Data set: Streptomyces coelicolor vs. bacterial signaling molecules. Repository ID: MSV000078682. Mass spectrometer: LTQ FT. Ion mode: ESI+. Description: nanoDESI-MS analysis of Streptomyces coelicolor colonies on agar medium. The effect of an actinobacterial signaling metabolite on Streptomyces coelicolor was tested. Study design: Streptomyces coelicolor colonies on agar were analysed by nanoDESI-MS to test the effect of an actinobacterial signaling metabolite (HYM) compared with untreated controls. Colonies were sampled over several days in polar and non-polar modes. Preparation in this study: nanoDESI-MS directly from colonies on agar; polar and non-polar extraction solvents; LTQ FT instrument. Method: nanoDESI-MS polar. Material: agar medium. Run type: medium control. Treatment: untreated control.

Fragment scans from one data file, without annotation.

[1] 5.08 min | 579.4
peak_mz, Abund
560.2, 100
561.2, 97
562.2, 61
463.1, 27
450.1, 25
535.2, 22
563.2, 21
534.2, 21
464.1, 18
465.3, 16
569.5, 16
466.3, 15
451.1, 15
449.2, 14
543.3, 13
301.1, 13
518.4, 13
481.2, 12
447.2, 11
433.3, 11
462.3, 11
257.1, 10

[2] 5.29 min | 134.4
peak_mz, Abund
115.8, 100
85.9, 86
87.8, 69
124.9, 35
86.9, 24
106.9, 19
105.9, 7

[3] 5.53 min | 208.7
peak_mz, Abund
181.0, 100
124.9, 64
83.9, 33
152.9, 27
192.0, 23
167.0, 16
165.9, 13
191.0, 12
163.9, 10
190.1, 10
180.0, 9
69.9, 9
163.1, 8
112.0, 6
136.0, 6
199.0, 5
139.0, 5

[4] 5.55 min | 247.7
peak_mz, Abund
230.0, 100
229.0, 88
147.9, 62
129.0, 33
231.0, 23
219.1, 21
118.0, 17
201.0, 15
202.0, 13
85.9, 12
130.0, 10
132.9, 10
115.9, 10
212.0, 10
211.1, 9
239.0, 8
147.0, 8
149.0, 7
204.0, 6
220.0, 6
187.0, 5
175.1, 5

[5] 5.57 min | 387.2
peak_mz, Abund
369.1, 100
249.0, 83
368.1, 57
187.0, 44
370.1, 39
296.2, 20
377.2, 16
288.2, 13
250.0, 13
378.5, 13
240.2, 13
342.2, 13
175.1, 13
200.2, 13
273.1, 11
343.1, 11
270.1, 11
377.8, 9
272.1, 9
274.2, 9
269.1, 8
351.2, 8

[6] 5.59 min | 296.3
peak_mz, Abund
287.5, 100
273.7, 56
288.1, 47
274.3, 14
198.0, 14
239.2, 10
226.1, 9
278.0, 9
272.7, 7
267.0, 4

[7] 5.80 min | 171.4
peak_mz, Abund
153.1, 100
152.1, 96
143.0, 69
71.9, 28
125.0, 25
98.9, 20
70.0, 20
110.0, 20
126.0, 16
111.0, 15
142.0, 13
144.0, 12
127.1, 12
161.6, 12
86.0, 11
96.9, 9
129.2, 9
115.0, 7
154.0, 7
163.0, 6
162.4, 6
127.9, 5

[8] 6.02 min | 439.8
peak_mz, Abund
229.0, 100
244.1, 77
326.2, 73
324.1, 51
211.0, 37
327.2, 21
230.0, 19
421.2, 15
422.3, 14
325.2, 13
380.2, 13
213.1, 12
183.0, 10
212.0, 9
420.2, 8
308.1, 6
342.2, 5
423.3, 5

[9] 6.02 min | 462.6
peak_mz, Abund
348.2, 100
445.2, 63
364.2, 59
365.2, 39
444.2, 23
443.2, 18
349.2, 17
346.3, 10
398.2, 9
334.1, 9
417.2, 8
347.2, 7
251.1, 7
366.2, 6
452.9, 6
330.0, 5
235.2, 4

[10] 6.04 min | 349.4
peak_mz, Abund
251.0, 100
137.9, 73
233.1, 17
252.1, 15
217.1, 13
235.0, 8
330.4, 5
234.2, 5

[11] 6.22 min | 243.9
peak_mz, Abund
227.0, 100
146.9, 83
226.1, 69
225.0, 28
128.9, 11
209.0, 6
129.9, 6
197.0, 5
215.0, 4

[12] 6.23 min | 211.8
peak_mz, Abund
183.0, 100
165.9, 68
184.0, 59
193.0, 48
194.0, 38
168.9, 29
195.1, 22
69.9, 21
155.1, 9
140.9, 8
86.0, 8
167.0, 8
97.9, 6
164.9, 6
167.9, 5
185.0, 5
112.0, 5
127.0, 4
109.9, 4

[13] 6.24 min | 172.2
peak_mz, Abund
153.0, 100
154.0, 71
86.8, 46
127.9, 41
155.0, 40
143.1, 28
129.0, 26
145.0, 25
144.0, 24
85.9, 24
105.0, 23
69.9, 23
125.8, 20
125.0, 20
109.0, 19
115.9, 14
100.9, 14
164.0, 14
131.0, 13
127.0, 11
84.0, 8
161.9, 7

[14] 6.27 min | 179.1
peak_mz, Abund
152.1, 100
134.0, 56
162.1, 55
151.0, 53
83.9, 44
161.1, 41
150.0, 33
136.0, 28
109.8, 27
98.9, 15
95.1, 9
118.9, 8
68.8, 8
135.1, 6
133.5, 6
69.9, 6
123.1, 5
119.9, 5
84.9, 5
83.0, 5
123.9, 4

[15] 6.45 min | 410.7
peak_mz, Abund
392.2, 100
393.2, 65
365.1, 51
279.0, 37
391.2, 33
400.9, 27
366.1, 25
263.0, 16
296.2, 15
394.1, 14
282.1, 14
401.8, 12
374.2, 12
229.9, 12
312.2, 12
367.2, 11
281.2, 11
320.3, 11
294.2, 11
352.2, 10
311.1, 9
314.1, 9

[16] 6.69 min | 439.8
peak_mz, Abund
229.1, 100
326.1, 69
244.1, 60
324.1, 51
211.0, 41
327.1, 18
230.1, 16
325.1, 13
421.2, 13
422.2, 9
213.0, 8
183.0, 8
212.0, 7
342.2, 6
308.2, 5
430.6, 5
380.3, 4

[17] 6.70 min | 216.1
peak_mz, Abund
115.9, 100
69.8, 59
169.0, 14
199.0, 9
196.9, 7
198.0, 6
116.9, 5

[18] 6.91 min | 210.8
peak_mz, Abund
183.1, 100
193.0, 37
182.0, 32
194.1, 24
192.0, 22
168.9, 22
69.9, 22
166.1, 16
155.0, 12
86.0, 11
126.0, 9
95.8, 9
126.9, 9
125.0, 8
84.0, 8
165.0, 7
97.8, 6
167.0, 6
141.0, 6
184.0, 6
181.1, 6
154.0, 5

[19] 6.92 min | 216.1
peak_mz, Abund
115.9, 100
69.8, 63
169.0, 15
199.0, 10
197.0, 8
198.0, 6
116.8, 5

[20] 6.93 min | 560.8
peak_mz, Abund
541.3, 100
542.2, 95
430.1, 55
543.2, 36
431.2, 32
392.2, 31
470.1, 26
461.2, 22
515.3, 22
245.1, 20
445.2, 19
446.2, 19
550.8, 17
342.2, 13
516.2, 13
444.2, 13
331.2, 12
524.4, 12
544.1, 11
428.3, 11
550.3, 10
413.2, 9

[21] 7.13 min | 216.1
peak_mz, Abund
115.9, 100
69.8, 59
168.9, 14
199.0, 9
197.0, 7
198.0, 6
116.9, 5

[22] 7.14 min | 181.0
peak_mz, Abund
162.0, 100
162.9, 77
124.9, 55
153.0, 44
136.9, 29
165.0, 24
152.0, 19
111.9, 18
135.9, 16
138.0, 15
163.9, 12
133.9, 12
86.0, 9
154.0, 9
69.9, 9
150.0, 7
135.0, 6
110.0, 5
83.9, 5
95.0, 5

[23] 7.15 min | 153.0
peak_mz, Abund
133.9, 100
134.9, 75
106.0, 15
108.8, 10
124.0, 8
107.8, 6
107.0, 5
109.9, 4
136.0, 4
123.0, 4

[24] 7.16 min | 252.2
peak_mz, Abund
223.0, 100
234.0, 87
165.9, 69
235.0, 55
233.0, 38
137.9, 33
154.0, 24
109.9, 22
136.0, 16
205.1, 15
178.2, 15
207.1, 14
206.1, 14
224.1, 11
208.1, 10
236.1, 8
154.9, 7
167.0, 6
121.9, 5
191.0, 5
152.1, 5
193.1, 4

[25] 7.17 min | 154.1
peak_mz, Abund
137.8, 100
109.9, 24
83.5, 16
136.0, 7
125.0, 7

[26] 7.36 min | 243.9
peak_mz, Abund
227.0, 100
146.9, 88
226.0, 63
225.0, 25
128.9, 13
129.9, 6
111.9, 5
215.0, 4
198.0, 4

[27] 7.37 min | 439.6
peak_mz, Abund
229.0, 100
326.2, 72
244.0, 71
324.1, 48
211.0, 38
327.2, 20
230.0, 17
325.2, 15
421.2, 15
422.2, 10
213.1, 8
183.0, 7
212.0, 7
342.1, 7
420.2, 7
380.2, 4

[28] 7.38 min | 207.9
peak_mz, Abund
181.0, 100
192.0, 57
190.0, 40
166.0, 30
124.9, 30
189.0, 27
162.0, 24
83.9, 23
179.1, 18
136.0, 16
163.9, 15
191.1, 15
152.9, 14
163.1, 10
164.9, 10
69.9, 9
161.0, 7
137.0, 7
180.1, 6
178.1, 5
110.0, 5
198.8, 5

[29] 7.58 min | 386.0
peak_mz, Abund
367.2, 100
368.1, 76
249.0, 69
205.0, 64
203.0, 61
215.1, 48
268.1, 39
286.0, 33
376.0, 31
204.0, 28
270.1, 19
369.1, 17
187.1, 16
341.2, 15
175.0, 14
325.1, 14
310.1, 13
250.1, 12
197.1, 12
254.1, 12
272.1, 12
323.1, 11

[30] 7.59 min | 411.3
peak_mz, Abund
213.1, 100
393.2, 26
392.2, 17
279.1, 10
394.1, 7
366.2, 6
401.5, 5
296.1, 4

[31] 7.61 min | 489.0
peak_mz, Abund
244.0, 100
245.0, 27
341.1, 25
471.2, 11
470.2, 10
342.1, 10
227.0, 5

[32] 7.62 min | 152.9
peak_mz, Abund
133.9, 100
134.9, 84
105.8, 24
108.9, 8
107.8, 7
109.9, 6
123.9, 5

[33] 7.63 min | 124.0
peak_mz, Abund
95.8, 100
69.9, 42
95.0, 39
96.9, 5

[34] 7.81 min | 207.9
peak_mz, Abund
189.0, 100
190.0, 91
179.0, 23
162.0, 21
191.0, 17
137.0, 13
161.1, 11
181.0, 10
163.0, 8
148.9, 8
180.1, 6
192.1, 6
164.1, 6
165.2, 5
120.0, 5
178.0, 4

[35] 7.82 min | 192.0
peak_mz, Abund
173.0, 100
174.0, 77
182.9, 39
162.0, 24
174.9, 22
74.0, 20
147.0, 19
163.9, 15
148.0, 11
146.0, 11
145.0, 8
150.2, 8
86.0, 8
149.0, 7
135.0, 7
118.9, 6
155.0, 5
161.2, 5
162.6, 4
123.0, 4

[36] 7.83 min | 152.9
peak_mz, Abund
133.9, 100
134.9, 90
105.8, 24
109.0, 6
123.9, 5
107.9, 5
143.4, 5
110.9, 4

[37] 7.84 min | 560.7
peak_mz, Abund
542.2, 100
541.2, 79
392.2, 57
543.2, 52
245.2, 41
430.2, 34
217.1, 30
470.2, 23
431.1, 22
551.0, 21
316.2, 21
446.2, 18
461.3, 18
445.2, 18
428.2, 17
515.1, 16
544.3, 15
342.2, 13
516.2, 13
517.2, 13
432.2, 12
502.7, 11

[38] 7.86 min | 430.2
peak_mz, Abund
413.1, 100
316.1, 36
216.9, 29
414.2, 25
412.2, 20
411.3, 13
396.2, 7
369.1, 6

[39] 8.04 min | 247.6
peak_mz, Abund
229.0, 100
147.9, 68
230.0, 37
117.9, 18
219.0, 17
201.0, 16
115.9, 12
85.9, 12
202.0, 12
129.0, 11
130.0, 10
132.9, 10
210.9, 10
147.0, 8
231.1, 7
238.9, 5
203.0, 4

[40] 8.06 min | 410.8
peak_mz, Abund
213.1, 100
392.1, 20
393.2, 20
278.9, 20
296.1, 4
401.5, 4

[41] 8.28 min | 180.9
peak_mz, Abund
125.0, 100
152.9, 85
161.9, 48
163.0, 27
137.0, 20
153.9, 15
135.9, 14
164.0, 14
138.0, 10
111.9, 10
69.8, 9
133.9, 6
151.7, 6
126.1, 5
150.1, 5
152.2, 5
109.9, 5
135.1, 4

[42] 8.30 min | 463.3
peak_mz, Abund
445.2, 100
365.2, 70
348.2, 30
366.1, 29
444.2, 28
349.2, 27
446.1, 20
398.2, 16
334.2, 14
453.4, 9
447.3, 9
417.2, 9
347.2, 8
244.1, 8
235.1, 7
418.2, 6
316.1, 6
364.2, 5
350.1, 4

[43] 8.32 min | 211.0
peak_mz, Abund
183.0, 100
184.0, 70
166.0, 63
182.0, 33
193.0, 32
192.0, 28
168.9, 23
194.0, 22
69.9, 15
95.9, 11
126.0, 10
155.1, 10
127.0, 9
125.0, 9
164.0, 8
165.0, 8
168.0, 8
83.9, 7
181.0, 6
85.8, 6
141.1, 5
167.1, 5

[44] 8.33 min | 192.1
peak_mz, Abund
163.9, 100
149.0, 65
148.1, 13
174.0, 10
150.1, 10
165.1, 8
174.9, 6
134.0, 5
150.9, 4

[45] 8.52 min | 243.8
peak_mz, Abund
227.0, 100
146.9, 80
226.0, 51
225.0, 15
128.9, 9
111.8, 5

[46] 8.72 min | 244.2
peak_mz, Abund
227.0, 100
146.9, 75
226.0, 52
147.9, 20
225.0, 20
228.0, 14
128.9, 10
181.0, 9
217.1, 8
129.9, 7
85.9, 5
209.0, 5

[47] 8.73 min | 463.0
peak_mz, Abund
445.2, 100
447.2, 93
365.2, 70
349.3, 28
446.2, 26
348.2, 22
444.2, 19
366.2, 15
334.2, 14
364.2, 8
367.2, 8
347.2, 7
350.2, 7
351.2, 6
419.2, 6
403.0, 6
333.1, 5
235.1, 5
452.8, 5
418.2, 5
316.1, 4
417.3, 4

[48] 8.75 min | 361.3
peak_mz, Abund
245.0, 100
342.1, 15
343.2, 14
246.0, 12
344.2, 10
229.1, 6
231.1, 5

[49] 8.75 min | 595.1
peak_mz, Abund
577.2, 100
576.2, 93
578.3, 46
523.3, 28
365.2, 23
550.2, 21
479.3, 18
481.2, 17
564.2, 15
584.7, 15
551.2, 15
466.3, 12
585.9, 12
475.4, 12
480.2, 11
337.2, 10
498.3, 10
559.3, 9
585.3, 9
465.3, 8
522.3, 8
462.3, 8

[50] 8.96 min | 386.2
peak_mz, Abund
367.2, 100
368.1, 84
202.9, 67
249.0, 66
205.0, 61
215.1, 56
268.1, 44
187.1, 35
376.5, 31
369.1, 27
204.0, 27
286.1, 25
270.1, 18
287.1, 18
341.2, 14
254.1, 14
342.1, 13
355.3, 13
211.0, 12
229.1, 10
212.1, 10
377.5, 10

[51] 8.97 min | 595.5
peak_mz, Abund
577.2, 100
576.2, 72
578.2, 64
523.2, 20
365.1, 19
475.2, 17
550.3, 16
559.4, 14
480.2, 13
481.3, 13
466.2, 13
551.2, 12
463.2, 11
479.2, 10
564.3, 9
585.2, 9
498.4, 9
467.3, 8
585.9, 8
465.2, 8
530.5, 8
462.2, 8

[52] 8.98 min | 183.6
peak_mz, Abund
166.0, 100
155.1, 31
69.8, 30
165.0, 23
136.9, 23
126.9, 11
138.0, 11
152.9, 6
173.9, 6
83.8, 5

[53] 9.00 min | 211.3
peak_mz, Abund
165.9, 100
184.0, 97
183.1, 60
192.0, 39
193.0, 33
182.0, 33
169.0, 20
194.0, 19
96.0, 15
69.8, 11
167.0, 11
164.0, 8
195.1, 8
126.9, 7
180.9, 6
141.0, 6
154.9, 6
126.0, 6
168.0, 5
150.1, 5
83.9, 5
165.0, 4

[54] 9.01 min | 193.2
peak_mz, Abund
164.0, 100
149.0, 40
174.1, 20
165.1, 18
166.0, 17
150.0, 13
175.0, 11
147.1, 8
152.1, 7
147.9, 6

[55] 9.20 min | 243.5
peak_mz, Abund
227.0, 100
146.9, 87
225.1, 77
226.1, 34
129.0, 11
224.1, 5
129.9, 5

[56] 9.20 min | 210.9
peak_mz, Abund
192.0, 100
193.0, 71
182.0, 54
183.0, 53
166.0, 28
169.0, 22
163.9, 19
184.0, 17
95.9, 17
194.1, 17
167.0, 13
69.8, 13
164.9, 10
130.0, 9
168.0, 8
126.0, 7
200.6, 7
145.9, 7
126.9, 6
149.9, 6
155.0, 6
181.1, 5

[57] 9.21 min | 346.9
peak_mz, Abund
328.1, 100
329.1, 94
284.2, 26
229.0, 25
166.1, 22
129.0, 20
227.0, 19
330.1, 17
199.1, 16
215.1, 15
256.0, 14
311.2, 14
213.1, 13
302.1, 13
148.0, 13
214.1, 12
337.2, 12
147.0, 11
256.9, 11
247.1, 10
174.9, 9
301.1, 9

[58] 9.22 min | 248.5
peak_mz, Abund
231.1, 100
230.1, 77
221.2, 73
202.0, 44
188.9, 37
229.1, 34
219.2, 30
220.1, 27
203.0, 26
148.0, 24
204.1, 22
239.0, 17
150.0, 17
240.0, 12
232.0, 12
206.1, 12
187.9, 10
119.9, 9
205.0, 9
129.1, 9
152.0, 8
211.9, 7

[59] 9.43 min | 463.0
peak_mz, Abund
445.2, 100
365.1, 80
447.2, 34
444.1, 23
349.2, 22
348.2, 21
347.2, 11
446.2, 11
366.3, 11
452.9, 10
334.2, 10
417.2, 9
398.2, 8
235.1, 7
418.3, 7
316.1, 5
364.2, 5
350.1, 5
403.0, 5
419.3, 5
453.7, 5
367.2, 4

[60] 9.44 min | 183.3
peak_mz, Abund
164.9, 100
136.0, 20
165.9, 15

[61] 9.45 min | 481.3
peak_mz, Abund
463.1, 100
462.2, 53
365.2, 46
464.1, 32
301.0, 24
366.2, 23
352.2, 23
472.1, 22
334.1, 16
436.3, 14
437.2, 14
465.2, 14
350.0, 13
451.2, 12
368.1, 10
421.1, 10
382.3, 10
471.2, 10
367.2, 10
351.1, 9
349.2, 9
381.1, 8

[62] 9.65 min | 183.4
peak_mz, Abund
164.9, 100
135.9, 26
165.9, 16
164.0, 6

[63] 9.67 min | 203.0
peak_mz, Abund
185.0, 100
142.8, 55
86.0, 41
112.9, 25
131.9, 23
183.8, 17
186.1, 9
175.1, 8
157.0, 6
141.9, 6
69.9, 6
157.9, 5
